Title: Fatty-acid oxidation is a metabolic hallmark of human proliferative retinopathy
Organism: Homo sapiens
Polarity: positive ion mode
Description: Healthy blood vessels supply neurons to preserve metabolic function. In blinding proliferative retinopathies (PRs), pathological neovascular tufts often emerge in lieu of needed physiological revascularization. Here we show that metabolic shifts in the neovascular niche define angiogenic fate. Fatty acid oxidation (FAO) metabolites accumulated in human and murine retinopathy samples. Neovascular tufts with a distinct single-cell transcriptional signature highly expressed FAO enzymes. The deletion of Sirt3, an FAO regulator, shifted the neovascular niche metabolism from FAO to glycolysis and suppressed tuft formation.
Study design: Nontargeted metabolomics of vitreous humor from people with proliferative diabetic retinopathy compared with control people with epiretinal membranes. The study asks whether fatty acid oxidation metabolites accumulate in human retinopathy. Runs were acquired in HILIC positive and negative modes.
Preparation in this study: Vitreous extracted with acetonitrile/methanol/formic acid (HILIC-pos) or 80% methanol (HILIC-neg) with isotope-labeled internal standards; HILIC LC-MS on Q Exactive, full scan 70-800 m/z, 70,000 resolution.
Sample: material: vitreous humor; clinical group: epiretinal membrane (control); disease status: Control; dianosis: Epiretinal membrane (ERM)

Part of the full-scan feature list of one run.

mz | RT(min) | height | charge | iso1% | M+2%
184.097 | 8.65 | 1.0e5 | - | - | -
202.971 | 8.65 | 8.5e4 | - | - | -
382.941 | 8.65 | 7.9e4 | - | - | -
95.044 | 8.66 | 1.0e6 | - | - | -
94.545 | 8.66 | 9.2e5 | - | - | -
291.977 | 8.66 | 5.5e5 | 1 | 27 | 29
83.037 | 8.66 | 5.4e5 | - | - | -
114.558 | 8.66 | 4.2e5 | - | - | -
200.973 | 8.66 | 3.4e5 | - | - | -
170.047 | 8.66 | 3.0e5 | 1 | 9 | -
100.024 | 8.66 | 2.8e5 | - | - | -
218.984 | 8.66 | 2.5e5 | - | - | -
277.073 | 8.66 | 2.3e5 | - | - | -
314.953 | 8.66 | 1.7e5 | 1 | 34 | 32
165.114 | 8.66 | 1.5e5 | - | - | -
323.091 | 8.66 | 1.4e5 | - | - | -
378.996 | 8.66 | 1.3e5 | - | - | -
245.995 | 8.66 | 1.3e5 | - | - | -
327.985 | 8.66 | 1.1e5 | - | - | -
201.974 | 8.66 | 1.1e5 | - | - | -
293.047 | 8.66 | 9.2e4 | - | - | -
395.960 | 8.66 | 9.2e4 | 1 | 29 | -
115.059 | 8.66 | 8.9e4 | - | - | -
135.080 | 8.66 | 8.1e4 | - | - | -
227.984 | 8.66 | 7.9e4 | - | - | -
239.016 | 8.66 | 7.9e4 | - | - | -
71.029 | 8.66 | 7.5e4 | - | - | -
224.990 | 8.67 | 9.0e5 | 1 | 6 | 15
309.975 | 8.67 | 6.2e5 | 1 | 30 | 42
83.536 | 8.67 | 5.9e5 | - | - | -
94.547 | 8.67 | 5.7e5 | - | - | -
268.948 | 8.67 | 5.3e5 | - | - | -
337.969 | 8.67 | 4.6e5 | 1 | 28 | 35
286.959 | 8.67 | 4.5e5 | - | - | -
73.532 | 8.67 | 4.1e5 | - | - | -
268.961 | 8.67 | 3.8e5 | 1 | 25 | 26
164.067 | 8.67 | 3.8e5 | 1 | 13 | 16
423.955 | 8.67 | 2.9e5 | - | - | -
240.953 | 8.67 | 2.6e5 | - | - | -
83.015 | 8.67 | 2.6e5 | - | - | -
268.014 | 8.67 | 2.5e5 | 1 | 26 | -
269.949 | 8.67 | 2.4e5 | - | - | -
182.962 | 8.67 | 2.0e5 | - | - | -
270.946 | 8.67 | 1.9e5 | - | - | -
287.959 | 8.67 | 1.7e5 | - | - | -
424.956 | 8.67 | 1.6e5 | - | - | -
151.246 | 8.67 | 1.4e5 | - | - | -
165.051 | 8.67 | 1.3e5 | - | - | -
425.952 | 8.67 | 1.3e5 | - | - | -
382.928 | 8.67 | 1.2e5 | 1 | 42 | 72
296.943 | 8.67 | 1.0e5 | - | - | -
179.991 | 8.67 | 9.9e4 | - | - | -
401.940 | 8.67 | 9.0e4 | - | - | -
150.826 | 8.67 | 8.8e4 | - | - | -
402.936 | 8.67 | 8.7e4 | 1 | 28 | -
180.073 | 8.67 | 8.7e4 | - | - | -
316.987 | 8.67 | 7.9e4 | - | - | -
258.964 | 8.67 | 7.7e4 | - | - | -
379.997 | 8.67 | 7.6e4 | - | - | -
217.107 | 8.68 | 6.1e5 | - | - | -
83.038 | 8.68 | 4.5e5 | - | - | -
193.063 | 8.68 | 3.9e5 | - | - | -
255.091 | 8.68 | 3.5e5 | 1 | 16 | -
141.051 | 8.68 | 2.9e5 | 1 | 19 | 18
355.980 | 8.68 | 2.4e5 | - | - | -
203.007 | 8.68 | 2.4e5 | - | - | -
288.956 | 8.68 | 2.1e5 | 1 | 12 | -
83.037 | 8.68 | 2.0e5 | - | - | -
400.939 | 8.68 | 1.6e5 | - | - | -
357.977 | 8.68 | 1.1e5 | - | - | -
356.981 | 8.68 | 1.1e5 | - | - | -
281.980 | 8.68 | 1.1e5 | - | - | -
237.021 | 8.68 | 9.3e4 | - | - | -
103.050 | 8.68 | 8.6e4 | - | - | -
405.957 | 8.68 | 7.9e4 | - | - | -
275.950 | 8.68 | 7.4e4 | - | - | -
130.086 | 8.69 | 7.9e5 | - | - | -
163.123 | 8.69 | 4.2e5 | 1 | 20 | -
146.030 | 8.69 | 2.8e5 | 1 | 17 | 17
250.950 | 8.69 | 2.4e5 | 1 | 29 | -
255.939 | 8.69 | 1.3e5 | - | - | -
91.542 | 8.69 | 1.1e5 | - | - | -
155.030 | 8.69 | 9.5e4 | - | - | -
296.966 | 8.69 | 8.8e4 | - | - | -
295.969 | 8.69 | 8.3e4 | - | - | -
119.069 | 8.69 | 7.9e4 | - | - | -
194.059 | 8.69 | 3.7e5 | - | - | -
467.301 | 8.69 | 1.0e5 | 2 | 72 | -
95.545 | 8.69 | 9.4e4 | - | - | -
83.060 | 8.70 | 6.5e5 | - | - | -
124.042 | 8.70 | 4.7e5 | - | - | -
262.165 | 8.70 | 1.6e5 | 1 | 18 | -
144.102 | 8.70 | 1.5e5 | - | - | -
124.044 | 8.70 | 1.4e5 | - | - | -
197.041 | 8.70 | 1.2e5 | - | - | -
262.129 | 8.71 | 1.9e5 | - | - | -
100.112 | 8.71 | 1.4e5 | - | - | -
84.081 | 8.72 | 1.3e5 | - | - | -
215.089 | 8.72 | 1.2e5 | - | - | -
146.092 | 8.74 | 3.1e5 | - | - | -
166.053 | 8.75 | 2.2e5 | - | - | -
260.149 | 8.75 | 7.4e4 | - | - | -
307.954 | 8.76 | 1.2e5 | - | - | -
284.938 | 8.76 | 7.6e4 | - | - | -
216.951 | 8.77 | 1.6e5 | - | - | -
266.928 | 8.77 | 1.4e5 | - | - | -
239.967 | 8.78 | 6.9e5 | 1 | 6 | 16
111.039 | 8.78 | 3.9e5 | - | - | -
280.993 | 8.78 | 3.2e5 | 1 | 10 | 15
81.521 | 8.78 | 2.6e5 | - | - | -
257.977 | 8.78 | 2.4e5 | 1 | 11 | 21
198.940 | 8.78 | 1.8e5 | - | - | -
85.028 | 8.78 | 9.2e4 | - | - | -
240.967 | 8.78 | 8.4e4 | - | - | -
141.000 | 8.79 | 8.3e5 | - | - | -
330.170 | 8.79 | 4.1e5 | 2 | 38 | -
250.178 | 8.79 | 1.6e5 | - | - | -
193.974 | 8.80 | 2.7e5 | - | - | -
177.958 | 8.80 | 1.5e5 | - | - | -
176.128 | 8.80 | 1.3e5 | - | - | -
214.095 | 8.80 | 9.8e4 | - | - | -
133.976 | 8.80 | 8.3e4 | - | - | -
168.016 | 8.81 | 1.0e6 | - | - | -
129.979 | 8.81 | 9.4e5 | 1 | 4 | -
122.547 | 8.81 | 8.2e5 | - | - | -
157.084 | 8.81 | 1.2e5 | - | - | -
85.963 | 8.81 | 1.2e5 | - | - | -
232.928 | 8.82 | 8.2e5 | - | - | -
111.039 | 8.82 | 5.1e5 | - | - | -
102.535 | 8.82 | 1.7e5 | - | - | -
126.983 | 8.82 | 1.6e5 | - | - | -
218.984 | 8.82 | 1.6e5 | - | - | -
169.009 | 8.82 | 1.6e5 | - | - | -
474.834 | 8.82 | 1.5e5 | - | - | -
172.133 | 8.82 | 1.3e5 | - | - | -
259.937 | 8.82 | 1.2e5 | - | - | -
273.917 | 8.82 | 1.0e5 | - | - | -
91.028 | 8.82 | 1.0e5 | - | - | -
214.085 | 8.82 | 8.1e4 | - | - | -
155.107 | 8.82 | 7.9e4 | - | - | -
298.042 | 8.82 | 7.8e4 | - | - | -
226.105 | 8.83 | 7.6e5 | 1 | 10 | 6
217.107 | 8.83 | 6.0e5 | - | - | -
99.531 | 8.83 | 4.3e5 | - | - | -
70.013 | 8.83 | 2.2e5 | - | - | -
88.953 | 8.83 | 1.8e5 | - | - | -
102.970 | 8.83 | 1.7e5 | - | - | -
362.886 | 8.83 | 1.7e5 | - | - | -
97.991 | 8.83 | 1.3e5 | - | - | -
266.152 | 8.83 | 1.1e5 | - | - | -
271.916 | 8.83 | 1.0e5 | - | - | -
183.006 | 8.83 | 8.6e4 | - | - | -
145.050 | 8.83 | 8.1e5 | 1 | 8 | -
94.065 | 8.83 | 7.4e5 | 1 | 3 | -
273.955 | 8.83 | 5.0e5 | 1 | 10 | -
344.876 | 8.83 | 4.0e5 | - | - | -
242.079 | 8.83 | 3.3e5 | 1 | 7 | -
385.902 | 8.83 | 3.1e5 | - | - | -
300.916 | 8.83 | 1.5e5 | - | - | -
412.863 | 8.83 | 1.4e5 | - | - | -
112.978 | 8.83 | 1.2e5 | - | - | -
218.910 | 8.83 | 1.2e5 | - | - | -
203.794 | 8.83 | 9.3e4 | - | - | -
250.939 | 8.83 | 7.7e4 | - | - | -
200.184 | 8.83 | 7.4e4 | - | - | -
296.971 | 8.84 | 6.6e5 | - | - | -
185.023 | 8.84 | 6.1e5 | 1 | 7 | -
152.947 | 8.84 | 4.8e5 | - | - | -
81.521 | 8.84 | 4.4e5 | - | - | -
79.018 | 8.84 | 2.6e5 | - | - | -
144.102 | 8.84 | 1.6e5 | - | - | -
168.010 | 8.84 | 1.4e5 | - | - | -
123.049 | 8.84 | 8.7e4 | - | - | -
171.006 | 8.85 | 4.3e5 | 1 | 10 | -
145.000 | 8.85 | 1.3e5 | - | - | -
151.097 | 8.85 | 1.2e5 | - | - | -
394.858 | 8.86 | 1.6e5 | - | - | -
167.016 | 8.86 | 1.1e5 | - | - | -
169.017 | 8.86 | 8.9e4 | - | - | -
204.202 | 8.86 | 7.7e4 | - | - | -
81.521 | 8.87 | 3.4e5 | - | - | -
256.948 | 8.87 | 1.4e5 | - | - | -
480.850 | 8.87 | 7.9e4 | - | - | -
208.039 | 8.88 | 1.0e6 | 1 | 9 | -
262.165 | 8.88 | 8.4e5 | 1 | 13 | -
323.932 | 8.88 | 1.9e5 | - | - | -
111.020 | 8.88 | 8.6e4 | - | - | -
282.905 | 8.89 | 6.1e5 | 1 | 6 | -
217.107 | 8.90 | 5.0e5 | - | - | -
214.084 | 8.90 | 8.1e4 | - | - | -
489.314 | 8.90 | 7.4e4 | 2 | 56 | -
214.095 | 8.91 | 9.3e4 | - | - | -
123.092 | 8.94 | 5.8e5 | 1 | 9 | -
114.091 | 8.95 | 7.0e5 | - | - | -
102.091 | 8.95 | 1.0e5 | - | - | -
229.130 | 8.95 | 9.5e4 | - | - | -
139.058 | 8.96 | 2.4e5 | - | - | -
160.037 | 8.96 | 1.3e5 | - | - | -
176.011 | 8.97 | 1.4e5 | - | - | -
142.069 | 8.97 | 8.7e4 | - | - | -
248.149 | 8.97 | 5.2e5 | 1 | 11 | -
102.034 | 8.98 | 7.4e5 | - | - | -
162.108 | 8.99 | 8.3e5 | - | - | -
123.092 | 8.99 | 8.1e5 | - | - | -
142.086 | 8.99 | 7.9e4 | - | - | -
162.109 | 9.00 | 1.0e6 | - | - | -
141.066 | 9.00 | 7.9e5 | - | - | -
350.892 | 9.00 | 3.0e5 | - | - | -
162.107 | 9.00 | 2.8e5 | - | - | -
162.168 | 9.00 | 1.7e5 | - | - | -
173.081 | 9.00 | 1.1e5 | - | - | -
161.114 | 9.00 | 7.8e4 | - | - | -
353.220 | 9.01 | 2.4e5 | 1 | 18 | -
200.068 | 9.01 | 1.8e5 | - | - | -
125.021 | 9.01 | 1.3e5 | - | - | -
184.094 | 9.02 | 7.4e5 | 1 | 10 | -
103.039 | 9.02 | 1.2e5 | - | - | -
162.347 | 9.03 | 2.9e5 | - | - | -
161.879 | 9.03 | 1.7e5 | - | - | -
214.084 | 9.03 | 1.0e5 | - | - | -
161.877 | 9.03 | 9.8e4 | - | - | -
188.128 | 9.03 | 3.0e5 | - | - | -
118.051 | 9.03 | 1.9e5 | - | - | -
269.125 | 9.03 | 9.7e4 | - | - | -
418.880 | 9.03 | 9.7e4 | - | - | -
143.082 | 9.03 | 9.6e4 | - | - | -
301.173 | 9.04 | 2.4e5 | - | - | -
151.097 | 9.04 | 1.2e5 | - | - | -
176.128 | 9.04 | 1.0e5 | - | - | -
115.075 | 9.04 | 8.7e4 | - | - | -
279.192 | 9.05 | 4.9e5 | - | - | -
202.039 | 9.05 | 7.7e4 | - | - | -
119.083 | 9.06 | 9.6e5 | 1 | 3 | -
163.118 | 9.06 | 2.4e5 | - | - | -
273.121 | 9.06 | 1.9e5 | - | - | -
117.465 | 9.06 | 1.4e5 | - | - | -
118.712 | 9.06 | 9.2e4 | - | - | -
235.165 | 9.07 | 6.1e5 | 1 | 16 | -
165.091 | 9.07 | 7.9e4 | - | - | -
117.883 | 9.07 | 7.5e4 | - | - | -
220.935 | 9.08 | 2.8e5 | - | - | -
157.046 | 9.09 | 1.4e5 | - | - | -
419.315 | 9.09 | 8.0e4 | - | - | -
158.040 | 9.10 | 1.6e5 | - | - | -
138.091 | 9.10 | 8.3e4 | - | - | -
214.094 | 9.12 | 9.3e4 | - | - | -
118.065 | 9.13 | 5.0e5 | - | - | -
288.922 | 9.13 | 2.6e5 | - | - | -
184.097 | 9.16 | 7.9e4 | - | - | -
144.982 | 9.17 | 1.3e6 | - | - | -
184.986 | 9.18 | 3.2e5 | - | - | -
90.977 | 9.18 | 1.2e5 | - | - | -
250.178 | 9.19 | 1.3e5 | 1 | 15 | -
265.177 | 9.19 | 8.9e4 | - | - | -
217.107 | 9.21 | 6.2e5 | - | - | -
241.031 | 9.21 | 4.2e5 | 1 | 5 | 9
163.133 | 9.21 | 3.2e5 | - | - | -
129.052 | 9.21 | 1.3e5 | - | - | -
138.055 | 9.21 | 1.3e5 | - | - | -
166.086 | 9.22 | 5.3e5 | - | - | -
141.000 | 9.23 | 7.7e5 | - | - | -
175.114 | 9.24 | 2.9e5 | - | - | -
292.198 | 9.24 | 1.1e5 | - | - | -
263.142 | 9.24 | 8.8e4 | - | - | -
116.071 | 9.25 | 5.6e5 | - | - | -
70.065 | 9.25 | 1.1e5 | - | - | -
254.092 | 9.27 | 1.0e5 | - | - | -
349.041 | 9.27 | 1.0e5 | - | - | -
176.116 | 9.28 | 1.0e6 | 1 | 6 | -
158.092 | 9.28 | 8.0e5 | 1 | 6 | -
219.083 | 9.28 | 7.5e5 | 1 | 7 | -
116.071 | 9.28 | 7.3e5 | - | - | -
114.091 | 9.28 | 6.4e5 | - | - | -
349.231 | 9.28 | 4.6e5 | 1 | 15 | -
259.071 | 9.28 | 2.2e5 | - | - | -
157.109 | 9.28 | 1.8e5 | - | - | -
175.382 | 9.28 | 1.2e5 | - | - | -
387.178 | 9.28 | 1.1e5 | - | - | -
409.159 | 9.28 | 1.0e5 | - | - | -
130.098 | 9.29 | 7.2e5 | 1 | 7 | -
371.213 | 9.29 | 5.4e5 | 1 | 13 | -
179.090 | 9.29 | 3.2e5 | 1 | 8 | -
213.075 | 9.29 | 3.0e5 | - | - | -
281.053 | 9.29 | 2.7e5 | - | - | -
393.195 | 9.29 | 1.4e5 | - | - | -
235.057 | 9.29 | 9.1e4 | - | - | -
214.084 | 9.29 | 7.5e4 | - | - | -
180.074 | 9.30 | 8.6e4 | - | - | -
118.065 | 9.31 | 5.8e5 | - | - | -
217.155 | 9.31 | 1.0e5 | - | - | -
217.107 | 9.31 | 6.2e5 | - | - | -
114.091 | 9.31 | 6.1e5 | - | - | -
140.143 | 9.31 | 9.7e4 | - | - | -
123.117 | 9.31 | 8.0e4 | - | - | -
212.103 | 9.33 | 1.1e6 | - | - | -
116.071 | 9.33 | 9.6e5 | - | - | -
112.087 | 9.34 | 9.0e4 | - | - | -
309.179 | 9.37 | 7.8e5 | 1 | 15 | -
70.065 | 9.37 | 2.5e5 | - | - | -
332.229 | 9.37 | 2.2e5 | 1 | 18 | -
217.050 | 9.37 | 8.7e4 | - | - | -
166.084 | 9.38 | 7.6e5 | - | - | -
287.197 | 9.38 | 1.4e5 | - | - | -
307.019 | 9.38 | 8.1e4 | - | - | -
133.097 | 9.38 | 1.2e6 | - | - | -
217.107 | 9.38 | 6.1e5 | - | - | -
83.060 | 9.38 | 5.5e5 | 1 | 3 | -
145.099 | 9.38 | 3.9e5 | - | - | -
182.058 | 9.38 | 1.4e5 | - | - | -
84.960 | 9.39 | 8.0e5 | - | - | -
177.061 | 9.39 | 2.1e5 | - | - | -
141.114 | 9.39 | 1.6e5 | - | - | -
155.079 | 9.39 | 1.5e5 | - | - | -
239.032 | 9.39 | 1.2e5 | - | - | -
144.109 | 9.40 | 1.0e5 | - | - | -
250.178 | 9.41 | 9.9e4 | - | - | -
114.091 | 9.43 | 6.5e5 | - | - | -
158.118 | 9.43 | 2.4e5 | - | - | -
164.930 | 9.43 | 8.6e4 | - | - | -
144.982 | 9.44 | 1.1e6 | - | - | -
176.122 | 9.44 | 8.1e5 | - | - | -
367.144 | 9.44 | 9.3e4 | - | - | -
191.077 | 9.45 | 7.9e5 | - | - | -
84.081 | 9.45 | 7.8e5 | - | - | -
115.087 | 9.45 | 6.0e5 | - | - | -
129.102 | 9.46 | 7.9e5 | - | - | -
70.065 | 9.46 | 3.1e5 | - | - | -
217.107 | 9.47 | 6.3e5 | - | - | -
253.047 | 9.47 | 2.0e5 | - | - | -
158.118 | 9.48 | 1.2e6 | 1 | 7 | -
149.023 | 9.49 | 6.4e5 | - | - | -
331.165 | 9.49 | 3.2e5 | 1 | 18 | -
353.147 | 9.49 | 2.2e5 | 1 | 15 | -
207.051 | 9.49 | 1.4e5 | - | - | -
521.235 | 9.49 | 1.3e5 | - | - | -
347.138 | 9.49 | 1.0e5 | - | - | -
321.035 | 9.49 | 9.2e4 | - | - | -
112.076 | 9.49 | 9.1e4 | - | - | -
175.116 | 9.49 | 9.0e4 | - | - | -
421.135 | 9.49 | 7.4e4 | - | - | -
231.065 | 9.50 | 3.9e5 | 1 | 8 | -
359.164 | 9.50 | 2.5e5 | 1 | 13 | -
226.086 | 9.50 | 1.6e5 | - | - | -
101.107 | 9.50 | 1.2e5 | - | - | -
527.252 | 9.50 | 1.0e5 | - | - | -
499.253 | 9.50 | 8.9e4 | - | - | -
132.077 | 9.50 | 8.5e4 | - | - | -
477.271 | 9.50 | 8.3e4 | - | - | -
369.120 | 9.51 | 8.2e4 | - | - | -
311.036 | 9.51 | 7.8e4 | - | - | -
185.069 | 9.51 | 7.6e4 | - | - | -
72.081 | 9.52 | 5.9e5 | 1 | 4 | -
147.116 | 9.52 | 2.0e5 | - | - | -
226.116 | 9.52 | 1.5e5 | - | - | -
149.023 | 9.53 | 5.9e5 | - | - | -
110.071 | 9.54 | 4.6e5 | - | - | -
129.102 | 9.55 | 5.7e5 | - | - | -
118.065 | 9.55 | 5.4e5 | - | - | -
215.139 | 9.56 | 9.7e4 | - | - | -
114.091 | 9.60 | 6.8e5 | - | - | -
166.086 | 9.60 | 6.0e5 | 1 | 9 | -
118.065 | 9.60 | 5.6e5 | - | - | -
214.084 | 9.60 | 7.9e4 | - | - | -
184.097 | 9.61 | 7.7e4 | - | - | -
214.084 | 9.65 | 9.2e4 | - | - | -
194.033 | 9.65 | 7.8e4 | - | - | -
191.139 | 9.65 | 2.3e5 | 1 | 10 | 9
240.029 | 9.65 | 1.1e5 | - | - | -
110.071 | 9.66 | 1.1e6 | 1 | 6 | -
217.107 | 9.66 | 6.7e5 | - | - | -
149.023 | 9.66 | 6.5e5 | - | - | -
157.074 | 9.66 | 8.0e4 | - | - | -
262.011 | 9.67 | 1.1e5 | - | - | -
200.041 | 9.68 | 4.1e5 | 1 | 6 | -
214.085 | 9.73 | 7.7e4 | - | - | -
100.076 | 9.79 | 4.0e5 | - | - | -
214.084 | 9.79 | 1.0e5 | - | - | -
126.103 | 9.80 | 3.8e5 | 1 | 6 | -
204.147 | 9.81 | 7.4e4 | - | - | -
161.128 | 9.82 | 1.1e6 | 1 | 7 | -
149.023 | 9.88 | 6.0e5 | - | - | -
178.086 | 9.90 | 7.7e4 | - | - | -
259.025 | 9.93 | 7.7e4 | - | - | -
122.071 | 9.95 | 1.9e5 | - | - | -
265.112 | 9.96 | 4.3e5 | 1 | 11 | 5
220.935 | 10.00 | 1.4e5 | - | - | -
214.085 | 10.00 | 8.6e4 | - | - | -
188.176 | 10.01 | 6.5e5 | 1 | 9 | -
175.119 | 10.01 | 5.5e5 | - | - | -
214.085 | 10.03 | 1.0e5 | - | - | -
288.922 | 10.06 | 1.9e5 | - | - | -
142.948 | 10.08 | 1.3e5 | - | - | -
217.107 | 10.14 | 6.7e5 | - | - | -
149.023 | 10.15 | 6.6e5 | - | - | -
214.085 | 10.15 | 9.6e4 | - | - | -
241.155 | 10.17 | 2.2e5 | - | - | -
164.930 | 10.22 | 1.4e5 | - | - | -
217.107 | 10.24 | 6.7e5 | - | - | -
118.065 | 10.28 | 6.2e5 | - | - | -
214.084 | 10.30 | 9.1e4 | - | - | -
